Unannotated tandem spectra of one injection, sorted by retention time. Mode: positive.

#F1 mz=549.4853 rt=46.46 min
peaks = [(219.2358,4),(237.2495,19),(239.2351,10),(265.3106,3),(293.2531,4),(313.3248,2),(437.3172,12),(493.3926,100),(531.4832,7),(532.6814,2),(540.9104,3)]

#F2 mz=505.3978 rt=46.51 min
peaks = [(221.1039,3),(253.0502,4),(265.3106,3),(279.2598,5),(281.2877,4),(283.1449,5),(377.4153,4),(417.1734,4),(445.5231,15),(446.4941,4),(447.4728,9),(449.4295,6),(459.4225,6),(469.6916,6),(470.7785,4),(487.4690,100),(488.5002,15),(497.0502,20)]

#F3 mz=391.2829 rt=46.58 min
peaks = [(71.0383,12),(113.0853,33),(148.9893,95),(167.0008,19),(251.0795,3),(261.1229,15),(279.1201,100),(373.3352,6)]

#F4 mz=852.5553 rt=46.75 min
peaks = [(287.0452,100),(305.1026,7),(493.0068,9),(597.3737,6),(667.7750,8),(697.7161,8),(698.6067,11),(700.6870,11),(702.9985,10),(750.2385,6),(765.8147,9),(767.4772,13),(789.8101,6),(792.7026,13),(793.7108,11),(794.6713,18),(834.7836,29),(835.8121,7)]

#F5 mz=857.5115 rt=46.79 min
peaks = [(264.9935,3),(282.9711,100),(283.8494,3),(575.5842,43),(597.5745,55),(615.5806,7)]

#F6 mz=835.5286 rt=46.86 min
peaks = [(355.1922,9),(473.3858,13),(479.2723,57),(481.3382,43),(497.3395,15),(499.2983,30),(575.6229,37),(581.5107,22),(599.5559,11),(643.1775,10),(701.5898,10),(748.6964,31),(750.5775,100),(775.6981,25),(776.6725,48),(777.6328,24),(817.7186,69),(818.7651,13)]

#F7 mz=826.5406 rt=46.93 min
peaks = [(184.0568,29),(470.2574,54),(641.6591,23),(643.6567,15),(699.2411,23),(700.6283,32),(704.0042,11),(725.6121,17),(736.9200,14),(739.6261,13),(741.6875,11),(752.5044,22),(766.6802,20),(767.6083,33),(768.7522,26),(808.6167,100),(809.7494,12),(826.5509,69)]

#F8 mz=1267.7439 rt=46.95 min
peaks = [(730.4511,8),(902.8021,100),(903.7963,26),(1064.8483,90),(1065.9102,21)]

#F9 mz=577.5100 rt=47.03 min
peaks = [(121.1078,13),(135.0537,24),(137.1085,13),(149.0282,14),(163.1255,13),(237.1778,69),(238.1863,78),(247.1870,25),(265.2635,87),(266.2502,100),(293.2837,13),(294.2106,20),(321.2894,37),(322.2727,46),(502.5567,53),(503.6006,27),(520.5583,16),(559.6107,44)]

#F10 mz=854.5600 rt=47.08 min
peaks = [(286.9769,100),(287.9725,20),(549.6458,18),(590.5762,2),(598.3828,4),(612.6135,3),(669.8744,7),(700.6592,5),(767.5189,4),(769.5311,2),(778.8323,3),(796.6571,2),(806.3894,3),(836.6617,9),(837.7494,13)]

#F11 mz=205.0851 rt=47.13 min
peaks = [(104.1204,4),(105.0600,14),(109.1305,3),(115.1331,3),(129.1606,7),(130.1526,9),(135.0824,4),(148.9810,100),(149.8607,5),(160.1287,3),(162.0451,10),(163.1010,71),(164.0216,11),(187.2088,48)]

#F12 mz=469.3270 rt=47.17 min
peaks = [(171.0699,6),(184.1369,4),(329.1886,100),(330.2656,9),(351.2162,5),(366.3829,6),(408.4085,4),(409.4787,16),(411.4378,5),(413.3043,4),(423.4621,5),(427.4585,9),(434.4503,5),(450.4282,21),(451.4640,46),(452.4778,26)]

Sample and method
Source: Homo sapiens
Instrument: LTQ Orbitrap Velos
Extract: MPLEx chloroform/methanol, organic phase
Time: 48 h
Material: primary human airway epithelial cells
Treatment: mock infection
Method: lipidomics, positive mode, LTQ Orbitrap Velos, HSS T3 column
Dataset: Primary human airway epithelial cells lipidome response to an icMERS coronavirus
